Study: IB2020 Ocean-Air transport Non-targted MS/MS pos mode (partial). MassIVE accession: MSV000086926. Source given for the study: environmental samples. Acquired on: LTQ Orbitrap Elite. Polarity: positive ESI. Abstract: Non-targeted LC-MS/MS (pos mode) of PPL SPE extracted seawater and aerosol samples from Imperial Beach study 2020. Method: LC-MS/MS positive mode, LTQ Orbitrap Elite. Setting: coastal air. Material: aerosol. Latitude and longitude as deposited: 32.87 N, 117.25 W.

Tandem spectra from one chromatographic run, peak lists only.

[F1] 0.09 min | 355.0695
(73.0466,44); (91.0568,999); (111.8456,46); (120.9937,44); (140.1675,46); (180.1339,44); (254.0380,45); (268.9774,394); (285.0088,873); (286.9880,216); (291.1904,44); (303.0193,486); (304.9965,48); (355.0693,794)

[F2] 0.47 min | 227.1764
(83.0853,12); (100.1116,597); (123.0433,12); (156.9610,17); (171.0790,15); (199.0743,24); (209.1641,405); (214.0504,12); (227.1747,999)

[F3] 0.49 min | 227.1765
(100.1116,658); (117.1381,20); (199.0752,27); (209.1642,439); (213.8822,14); (227.1748,999)

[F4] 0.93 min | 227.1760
(83.0860,15); (100.1115,626); (117.1390,15); (181.0491,15); (209.0420,23); (209.0948,13); (209.1641,441); (227.1746,999)

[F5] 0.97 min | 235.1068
(111.0531,163); (131.9730,18); (151.0384,426); (175.1102,22); (175.1470,19); (189.0895,16); (189.1261,15); (189.1611,15); (207.0528,55); (217.0106,20); (217.0846,17); (217.1210,22); (217.1585,33); (235.1062,999)

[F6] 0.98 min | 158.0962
(97.0070,67); (106.9914,74); (112.0758,8); (120.0238,8); (125.0021,384); (130.0077,17); (140.0705,10); (143.0136,8); (148.0178,17); (158.0958,999)

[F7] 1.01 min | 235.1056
(111.0532,155); (131.9732,20); (151.0386,459); (175.1105,21); (175.1472,19); (189.0896,18); (189.1263,19); (189.1623,17); (207.0534,56); (217.0114,20); (217.0836,15); (217.1199,35); (217.1578,26); (235.1045,999)

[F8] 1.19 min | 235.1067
(111.0531,158); (151.0385,446); (161.1324,14); (175.0742,20); (175.1114,14); (175.1479,13); (177.1269,13); (189.1269,23); (189.1630,15); (217.0109,25); (217.0851,19); (217.1209,29); (217.1577,35); (235.1055,999)

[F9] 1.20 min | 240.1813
(122.8615,203); (133.0858,311); (134.0714,199); (141.1115,269); (180.0643,226); (182.1166,211); (194.0818,302); (195.1218,835); (204.0016,226); (208.0606,236); (222.0109,579); (222.0399,561); (222.0750,999); (222.1111,912)

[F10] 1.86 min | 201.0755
(83.0490,56); (97.0645,80); (99.0435,153); (137.0590,136); (141.0542,152); (143.0332,63); (145.0645,52); (155.0697,430); (165.0535,117); (173.0589,64); (173.0959,77); (183.0643,118); (183.0792,51); (201.0729,999)

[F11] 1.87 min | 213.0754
(109.0641,37); (111.0434,37); (121.0639,45); (123.0799,42); (125.0587,45); (139.0745,51); (149.0589,86); (151.0747,65); (153.0538,186); (167.0697,412); (185.0951,45); (195.0642,238); (195.0999,49); (213.0721,999)

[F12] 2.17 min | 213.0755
(111.0433,68); (121.0644,127); (125.0592,70); (139.0748,124); (149.0592,209); (151.0747,135); (153.0544,314); (153.1016,59); (167.0699,999); (177.0541,74); (185.0802,62); (195.0646,486); (195.0978,79); (213.0728,827)

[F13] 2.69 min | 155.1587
(91.0538,175); (92.0600,299); (93.0661,16); (95.0486,18); (109.0643,26); (121.0976,779); (155.1586,999)

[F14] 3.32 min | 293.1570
(105.0331,35); (171.1204,877); (172.1238,52); (275.1465,52); (293.1570,999)

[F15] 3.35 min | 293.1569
(105.0332,35); (153.1100,19); (171.1205,896); (172.1240,51); (275.1469,51); (293.1573,999)

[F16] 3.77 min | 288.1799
(63.0900,388); (102.0910,370); (153.9778,447); (165.0897,437); (225.1106,724); (234.2501,401); (246.1146,445); (246.9033,410); (253.1060,381); (260.0906,446); (260.1303,724); (270.0753,999); (270.1125,769); (270.1438,914)

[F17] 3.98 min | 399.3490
(182.1897,999)

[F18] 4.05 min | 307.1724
(185.1359,999); (186.1392,62); (307.1725,810)

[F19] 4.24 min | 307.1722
(185.1358,999); (186.1391,67); (307.1728,815)

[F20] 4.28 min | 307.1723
(185.1358,999); (307.1736,893)

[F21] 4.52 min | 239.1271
(123.0800,83); (141.0539,73); (161.0957,78); (165.0902,98); (175.1113,146); (179.0700,107); (179.1059,230); (181.0853,88); (193.0857,141); (193.1216,325); (203.1060,180); (221.0806,125); (221.1164,486); (239.1251,999)

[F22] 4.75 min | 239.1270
(121.1007,134); (123.0797,88); (133.1007,83); (137.0593,84); (161.0957,91); (175.1112,260); (179.0698,118); (179.1062,288); (193.0857,107); (193.1217,493); (203.1061,312); (221.1164,540); (221.1509,84); (239.1249,999)

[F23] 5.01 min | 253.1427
(123.0800,105); (137.0592,101); (151.0749,159); (175.1112,104); (189.1268,164); (193.0853,119); (193.1215,176); (207.1010,146); (207.1374,246); (217.1216,331); (235.0971,144); (235.1320,692); (235.1642,82); (253.1407,999)

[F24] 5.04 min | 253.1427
(151.0751,150); (165.0903,145); (175.1111,205); (181.0493,329); (189.1269,254); (193.0854,264); (193.1217,263); (207.1010,281); (207.1373,376); (217.1216,308); (221.0789,188); (235.0962,222); (235.1317,673); (253.1405,999)

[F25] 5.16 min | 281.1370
(193.1198,29); (203.1059,31); (207.0283,54); (211.0595,104); (217.1219,43); (221.1161,54); (235.0592,31); (235.1320,69); (245.1165,39); (245.1522,33); (249.1105,26); (263.1262,118); (263.1630,52); (281.1352,999)

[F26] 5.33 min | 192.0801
(119.0488,11); (132.0887,13); (146.1038,23); (147.0806,12); (150.0992,15); (152.0585,17); (160.0754,36); (164.0789,18); (164.1060,13); (164.1153,16); (167.0768,15); (169.0642,326); (174.0910,26); (192.0793,999)

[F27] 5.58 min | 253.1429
(151.0751,130); (171.1164,133); (175.1114,111); (179.1062,118); (189.1272,270); (193.0860,137); (193.1217,219); (207.1012,119); (207.1375,607); (211.0957,116); (217.1216,389); (235.1322,922); (235.1655,146); (253.1402,999)

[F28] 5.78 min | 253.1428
(99.0435,142); (165.0904,121); (175.1109,136); (179.1060,106); (189.1267,158); (193.0849,190); (193.1218,291); (207.1015,134); (207.1370,287); (217.1216,257); (235.0959,112); (235.1318,692); (235.1667,182); (253.1391,999)

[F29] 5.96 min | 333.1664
(215.1440,7); (257.0592,8); (269.1893,27); (273.1482,10); (277.1429,14); (287.1640,14); (287.2004,36); (289.1408,7); (291.1594,8); (297.1849,13); (315.1234,10); (315.1589,25); (315.1955,77); (333.1667,999)

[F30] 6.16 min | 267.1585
(123.0799,128); (151.0749,98); (169.0855,121); (189.1268,148); (203.1424,214); (207.1006,184); (207.1373,211); (221.1159,121); (221.1530,333); (231.1374,308); (249.1114,144); (249.1476,710); (249.1834,169); (267.1559,999)

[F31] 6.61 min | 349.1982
(217.1215,19); (239.1792,11); (257.1892,203); (263.1248,12); (285.1839,50); (289.1411,22); (303.1570,14); (303.1943,20); (305.1715,11); (313.1783,12); (317.1357,10); (331.1525,14); (331.1891,76); (349.1971,999)

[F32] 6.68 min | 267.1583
(99.0437,154); (133.1008,137); (151.1113,219); (153.0542,147); (153.0905,152); (189.1269,188); (203.1423,163); (207.1010,153); (207.1375,525); (221.1530,341); (231.1374,490); (249.1475,963); (249.1829,346); (267.1552,999)

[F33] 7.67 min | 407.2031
(207.0999,32); (249.1096,31); (265.1031,32); (289.1764,30); (303.1917,37); (321.1671,38); (347.1808,55); (349.1972,44); (361.1965,37); (363.2126,34); (375.1763,42); (389.1891,32); (389.2292,43); (407.1987,999)

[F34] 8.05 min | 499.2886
(95.0847,971); (125.0957,906); (151.0734,696); (153.0900,966); (167.0687,733); (193.0831,943); (195.0995,747); (221.1141,804); (225.0718,768); (233.1529,685); (237.0742,697); (253.1400,719); (351.1743,628); (463.2249,999)

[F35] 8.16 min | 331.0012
(98.9837,999); (100.9879,28); (116.9943,87); (174.9917,91); (176.9886,174)

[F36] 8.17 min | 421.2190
(209.0772,32); (237.1085,31); (263.1253,37); (305.1689,35); (307.1487,32); (317.2061,50); (333.2005,35); (333.2374,39); (335.1805,33); (359.2551,41); (361.1958,68); (377.2273,39); (403.2509,41); (421.2131,999)

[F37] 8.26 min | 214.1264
(57.0696,31); (71.0852,79); (102.0004,776); (214.1255,999)

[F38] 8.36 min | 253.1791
(95.0850,69); (109.1004,78); (121.1005,72); (135.1163,72); (137.0956,77); (175.1478,69); (193.1581,74); (207.1738,115); (211.1683,382); (217.1582,82); (225.1833,87); (235.1322,105); (235.1684,473); (253.1755,999)

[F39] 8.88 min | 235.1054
(111.0533,208); (151.0387,520); (152.0420,27); (235.1057,999)

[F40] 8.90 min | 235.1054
(111.0533,168); (151.0387,470); (152.0420,13); (235.1057,999)

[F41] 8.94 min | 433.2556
(81.0700,30); (95.0856,32); (107.0854,28); (109.1012,30); (137.0958,27); (261.1464,27); (277.1416,28); (319.1872,26); (373.1965,25); (373.2342,51); (389.2274,29); (389.2656,32); (415.2815,32); (433.2528,999)

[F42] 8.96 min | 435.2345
(95.0854,401); (109.1010,462); (121.1011,363); (149.0959,368); (251.1259,366); (263.1618,596); (265.1415,360); (277.1414,376); (277.1779,494); (295.1157,371); (331.2246,431); (375.2132,436); (375.2506,999); (417.2622,414)

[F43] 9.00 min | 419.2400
(95.0848,39); (107.0850,35); (109.1008,51); (133.1003,29); (149.0951,30); (261.1455,30); (275.1602,30); (277.1411,28); (345.2023,33); (359.2181,43); (373.2332,35); (401.2258,45); (401.2716,38); (419.2338,999)

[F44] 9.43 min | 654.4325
(123.0801,65); (133.1007,67); (184.0726,93); (223.0943,70); (249.1101,104); (251.1242,81); (265.1407,89); (277.1411,68); (291.1586,94); (338.1941,158); (347.1838,95); (448.1819,67); (511.8754,67); (654.4373,999)

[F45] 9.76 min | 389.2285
(95.0847,54); (107.0847,29); (109.1005,71); (121.1010,43); (123.0795,31); (123.1154,44); (133.1003,38); (135.1157,36); (149.1321,44); (161.1319,35); (353.2441,41); (371.2585,66); (371.2901,60); (389.2259,999)

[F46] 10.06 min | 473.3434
(473.2849,181); (473.3423,999)

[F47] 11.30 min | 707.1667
(102.9739,29); (106.8664,30); (123.9253,28); (197.0784,58); (211.0938,62); (228.8483,31); (416.7824,28); (423.1990,141); (455.7206,28); (519.3651,96); (528.2410,30); (533.3826,108); (573.5209,33); (707.1674,999)

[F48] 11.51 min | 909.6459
(167.8207,5); (909.6445,999)

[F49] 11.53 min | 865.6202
(865.6192,999); (865.7616,32)

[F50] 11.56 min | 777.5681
(777.5670,999); (777.6880,35)

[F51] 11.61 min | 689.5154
(689.5156,999)

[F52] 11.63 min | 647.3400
(125.8789,6); (402.8940,5); (527.3899,30); (528.3891,8); (647.3393,999)

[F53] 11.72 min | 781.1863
(56.0522,22); (80.9475,21); (81.9276,22); (97.1097,23); (148.9006,22); (156.9011,28); (200.0679,22); (269.3202,23); (323.2081,33); (443.0386,22); (513.6055,21); (586.5651,24); (664.4577,22); (781.1836,999)

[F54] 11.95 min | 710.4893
(199.1697,61); (276.2687,57); (277.2680,20); (439.2009,37); (441.1796,23); (479.2315,205); (495.2631,76); (497.2438,382); (535.2944,692); (551.3250,33); (553.3052,390); (591.3577,999); (609.3626,110); (647.4193,833)

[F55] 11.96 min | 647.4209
(194.8185,51); (281.0460,47); (338.8494,46); (479.2300,150); (491.7045,50); (533.4110,81); (535.2956,318); (565.5952,42); (587.4853,56); (591.3561,245); (596.5721,42); (616.9821,44); (625.6800,42); (647.4207,999)

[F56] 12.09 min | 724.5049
(70.0186,26); (114.9632,29); (120.8830,26); (182.8344,28); (192.9878,25); (210.7516,27); (493.2479,200); (495.2618,110); (505.7620,26); (549.3117,999); (551.3272,125); (605.3735,999); (607.3821,43); (661.4354,473)

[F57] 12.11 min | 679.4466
(437.1855,37); (439.2038,24); (493.2484,358); (495.2635,174); (549.3105,999); (551.3253,54); (605.3731,495); (661.4354,83); (679.4468,82)

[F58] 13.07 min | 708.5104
(56.9819,47); (182.8452,50); (290.3052,46); (315.0245,49); (319.9443,53); (348.2583,65); (393.2355,47); (435.3737,51); (439.1993,89); (495.2633,982); (551.3263,999); (607.3875,419); (629.0526,52); (689.5325,46)

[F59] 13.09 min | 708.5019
(124.0616,53); (140.1609,48); (147.8111,50); (174.9134,49); (227.2014,83); (228.0687,56); (233.2825,49); (242.1369,50); (399.7575,47); (439.2021,125); (495.2636,857); (551.3255,999); (555.3837,49); (607.3889,298)

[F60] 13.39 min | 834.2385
(91.0569,318); (167.0548,639); (225.0424,282); (239.0943,835); (285.0082,244); (299.0610,999); (300.0609,413); (301.0587,478); (355.0687,860); (356.0685,385); (357.0667,519); (359.0267,458); (360.0280,246); (361.0250,342)

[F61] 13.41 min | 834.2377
(91.0569,256); (167.0550,592); (225.0423,300); (239.0944,753); (240.0951,243); (285.0084,236); (299.0608,999); (300.0614,380); (301.0580,401); (355.0689,762); (356.0695,418); (357.0670,538); (359.0274,406); (361.0256,297)

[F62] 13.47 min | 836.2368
(91.0571,357); (167.0549,575); (225.0415,321); (239.0942,831); (240.0961,456); (241.0911,469); (299.0602,705); (300.0616,512); (301.0581,889); (355.0688,579); (356.0699,608); (357.0664,999); (358.0681,349); (361.0258,505)

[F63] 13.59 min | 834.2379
(91.0569,253); (167.0549,555); (225.0426,240); (239.0943,828); (240.0950,222); (241.0915,209); (299.0608,999); (300.0612,395); (301.0583,476); (355.0691,772); (356.0697,415); (357.0667,534); (359.0276,428); (361.0251,291)

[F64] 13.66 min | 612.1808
(91.0569,404); (167.0549,311); (239.0944,533); (241.0916,247); (285.0087,213); (287.0092,160); (299.0608,372); (300.0612,167); (301.0585,327); (355.0689,584); (356.0695,372); (357.0669,999); (375.0774,170); (420.9918,185)

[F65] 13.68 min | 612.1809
(91.0569,423); (167.0550,288); (239.0943,552); (240.0950,169); (241.0914,252); (285.0085,223); (299.0609,362); (300.0617,179); (301.0584,316); (355.0689,586); (356.0699,381); (357.0669,999); (375.0771,170); (420.9918,170)

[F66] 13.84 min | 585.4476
(72.0987,72); (78.9238,54); (89.0594,146); (118.1479,58); (132.1161,66); (133.0852,161); (137.0090,56); (150.8127,63); (254.1452,68); (461.1509,65); (557.4775,73); (585.4398,999)

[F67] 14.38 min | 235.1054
(111.0531,180); (113.9634,16); (131.9742,14); (151.0385,456); (175.0750,12); (175.1109,24); (189.1267,12); (193.1216,15); (211.9270,16); (217.0855,15); (217.1221,20); (217.1580,19); (226.8930,23); (235.1061,999)

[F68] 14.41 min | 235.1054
(111.0531,173); (131.9734,20); (151.0385,479); (175.0744,14); (175.1102,19); (189.1260,21); (189.1627,15); (193.1204,13); (207.1008,12); (211.9261,29); (217.0845,15); (217.1199,26); (217.1576,28); (235.1062,999)

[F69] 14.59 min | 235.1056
(111.0532,190); (131.9732,17); (151.0385,535); (175.0746,16); (175.1104,19); (179.1052,13); (189.0899,14); (189.1258,15); (189.1626,13); (211.9263,20); (217.0840,20); (217.1211,36); (217.1573,19); (235.1064,999)

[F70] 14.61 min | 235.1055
(111.0532,169); (131.9734,15); (151.0385,467); (175.0744,21); (175.1110,16); (175.1474,17); (179.1062,16); (189.1260,22); (193.1215,15); (211.9270,14); (217.0848,14); (217.1208,26); (217.1582,20); (235.1061,999)

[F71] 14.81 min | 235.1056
(111.0532,170); (151.0385,510); (175.0745,17); (175.1112,15); (175.1477,17); (179.1063,19); (189.0898,13); (189.1269,18); (189.1635,12); (207.1008,14); (217.0832,22); (217.1217,26); (217.1580,20); (235.1064,999)

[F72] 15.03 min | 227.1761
(83.0851,15); (95.0849,14); (100.1116,625); (117.1379,17); (167.1059,13); (181.0849,15); (191.1057,18); (199.0746,14); (199.1102,13); (209.0793,21); (209.1160,17); (209.1643,396); (227.1749,999)

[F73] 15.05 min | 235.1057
(111.0531,184); (151.0384,501); (175.0748,15); (175.1110,15); (175.1474,14); (179.1056,13); (189.0907,11); (189.1274,16); (193.1217,11); (217.0849,14); (217.1216,21); (217.1574,28); (235.1058,999)

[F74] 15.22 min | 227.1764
(83.0852,12); (100.1115,614); (117.1383,18); (199.0751,17); (209.1642,381); (227.1746,999)

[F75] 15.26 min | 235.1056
(111.0530,215); (151.0384,550); (161.0946,42); (175.0742,53); (175.1107,52); (175.1471,42); (189.0894,53); (189.1262,53); (193.1212,48); (217.0480,44); (217.0861,87); (217.1216,63); (217.1571,65); (235.1045,999)
